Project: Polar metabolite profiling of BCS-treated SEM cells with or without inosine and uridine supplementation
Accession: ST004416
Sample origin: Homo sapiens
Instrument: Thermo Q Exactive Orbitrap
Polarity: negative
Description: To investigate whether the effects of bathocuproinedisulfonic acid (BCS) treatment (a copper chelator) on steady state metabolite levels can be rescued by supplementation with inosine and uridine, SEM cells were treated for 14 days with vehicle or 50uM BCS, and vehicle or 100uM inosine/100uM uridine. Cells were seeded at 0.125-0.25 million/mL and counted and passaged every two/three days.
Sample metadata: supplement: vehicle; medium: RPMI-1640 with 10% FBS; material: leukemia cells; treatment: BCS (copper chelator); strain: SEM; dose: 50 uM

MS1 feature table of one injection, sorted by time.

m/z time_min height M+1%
113.037 12.36 3.5e4 -
184.980 12.36 3.5e4 -
365.053 12.36 3.1e4 -
515.088 12.38 1.5e5 -
533.078 12.38 7.1e4 -
505.064 12.38 4.6e4 -
124.005 12.38 3.2e4 -
361.041 12.40 5.1e5 -
321.046 12.40 2.7e5 -
207.016 12.40 2.3e5 -
271.974 12.40 6.4e4 -
132.032 12.40 4.0e4 -
235.171 12.40 3.9e4 -
387.057 12.42 1.1e5 -
469.083 12.42 3.7e4 -
299.880 12.42 3.7e4 -
128.037 12.44 9.9e5 -
145.016 12.44 7.2e5 -
408.047 12.44 5.0e5 -
112.990 12.44 3.6e5 -
175.018 12.44 8.2e4 -
341.015 12.44 8.0e4 -
277.020 12.44 5.4e4 -
585.076 12.44 4.6e4 -
210.034 12.44 4.1e4 -
516.092 12.44 3.9e4 -
375.105 12.44 3.7e4 -
363.056 12.44 3.7e4 -
134.026 12.44 3.5e4 -
521.983 12.46 1.2e6 -
349.041 12.46 1.1e6 -
391.033 12.46 7.0e5 16
312.036 12.46 3.6e5 16
271.473 12.46 2.5e5 -
390.037 12.46 1.8e5 -
297.883 12.46 1.6e5 -
356.026 12.46 6.4e4 -
452.076 12.46 5.2e4 -
351.046 12.46 3.7e4 -
261.966 12.46 3.0e4 -
157.052 12.46 2.8e4 -
198.005 12.48 1.5e6 -
503.981 12.48 2.9e5 -
411.048 12.48 7.9e4 -
188.983 12.48 7.3e4 -
309.047 12.48 7.1e4 -
398.956 12.48 3.8e4 -
150.021 12.48 3.0e4 -
543.951 12.50 5.8e5 25
426.937 12.50 5.0e5 -
175.032 12.50 7.8e4 -
136.005 12.50 4.7e4 -
417.048 12.50 4.7e4 -
138.972 12.50 3.1e4 -
350.045 12.52 1.4e5 -
345.058 12.52 9.1e4 -
493.064 12.52 6.5e4 -
187.997 12.52 6.3e4 -
272.992 12.52 4.6e4 -
368.966 12.52 4.4e4 -
416.947 12.52 4.4e4 -
266.981 12.52 3.4e4 -
174.938 12.52 2.7e4 -
365.975 12.52 2.6e4 -
143.000 12.54 4.4e5 -
159.031 12.54 3.5e5 -
522.986 12.54 1.4e5 37
504.984 12.54 8.1e4 -
178.016 12.54 3.9e4 -
289.020 12.56 4.4e5 12
231.015 12.56 2.8e5 12
169.015 12.56 2.7e5 -
442.017 12.56 1.4e5 -
565.935 12.56 6.0e4 -
95.014 12.56 5.1e4 -
208.986 12.56 4.8e4 -
152.982 12.56 4.5e4 -
513.016 12.56 3.8e4 -
155.036 12.56 3.3e4 -
221.082 12.56 3.1e4 -
359.025 12.56 3.1e4 -
210.041 12.56 3.0e4 -
187.026 12.58 1.6e5 -
175.019 12.58 6.5e4 -
567.066 12.58 5.2e4 -
258.025 12.58 3.8e4 -
245.030 12.60 4.1e5 -
208.977 12.60 9.4e4 -
240.054 12.60 3.1e4 -
85.004 12.60 2.6e4 -
276.017 12.60 2.4e4 -
303.036 12.62 3.6e5 -
427.940 12.62 9.2e4 -
184.962 12.62 5.1e4 -
289.056 12.62 2.5e4 -
145.016 12.64 7.6e5 -
87.009 12.64 4.8e5 -
379.033 12.64 3.9e5 13
210.987 12.64 6.9e4 -
295.067 12.64 3.6e4 -
